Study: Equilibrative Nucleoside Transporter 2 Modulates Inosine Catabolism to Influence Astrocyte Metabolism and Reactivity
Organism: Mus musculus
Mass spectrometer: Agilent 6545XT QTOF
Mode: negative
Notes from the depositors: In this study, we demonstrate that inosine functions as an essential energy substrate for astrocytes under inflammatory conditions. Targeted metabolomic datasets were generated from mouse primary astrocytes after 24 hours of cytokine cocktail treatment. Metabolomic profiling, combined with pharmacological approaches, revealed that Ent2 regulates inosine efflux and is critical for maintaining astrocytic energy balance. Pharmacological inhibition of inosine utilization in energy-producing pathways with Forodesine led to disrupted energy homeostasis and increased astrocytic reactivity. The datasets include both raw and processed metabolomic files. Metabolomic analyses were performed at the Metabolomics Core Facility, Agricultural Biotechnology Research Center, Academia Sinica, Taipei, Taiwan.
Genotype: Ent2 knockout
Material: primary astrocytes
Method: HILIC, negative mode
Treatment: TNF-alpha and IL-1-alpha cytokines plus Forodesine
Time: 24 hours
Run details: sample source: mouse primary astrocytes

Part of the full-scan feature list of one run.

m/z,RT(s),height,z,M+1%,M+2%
98.9,8,2.2e4,-,-,-
100.9,8,5.6e3,-,-,-
83.0,8,1.1e3,-,-,-
85.0,8,4.8e2,-,-,-
73.0,14,4.1e2,-,-,-
73.0,32,4.6e2,-,-,-
131.0,43,4.3e2,-,-,-
695.3,49,5.3e2,-,-,-
220.9,49,7.5e3,-,-,-
222.9,49,3.8e3,-,-,-
417.3,49,9.1e2,-,-,-
91.0,49,6.9e2,-,-,-
223.0,49,5.8e2,-,-,-
389.3,50,1.5e4,1,17,-
59.0,50,1.1e4,-,-,-
374.2,50,6.1e3,1,16,-
434.3,50,3.9e3,1,20,-
293.2,50,7.1e2,-,-,-
265.1,51,1.4e3,-,-,-
473.2,51,5.3e2,-,-,-
215.9,53,6.0e3,-,-,-
217.9,53,4.0e3,-,-,-
198.9,53,3.1e3,-,-,-
451.9,53,1.9e3,-,-,-
200.9,53,1.9e3,-,-,-
449.9,53,1.4e3,-,-,-
453.9,54,8.8e2,-,-,-
568.9,54,6.5e2,-,-,-
219.9,54,5.3e2,-,-,-
255.2,55,4.1e3,1,15,-
320.8,55,1.2e3,-,-,-
199.2,55,8.7e2,-,-,-
322.8,55,1.1e3,-,-,-
336.8,56,6.8e2,-,-,-
338.8,56,6.8e2,-,-,-
201.0,58,8.3e2,-,-,-
217.0,58,7.7e2,-,-,-
119.0,58,6.5e2,-,-,-
173.0,58,4.3e2,-,-,-
157.0,58,4.1e2,-,-,-
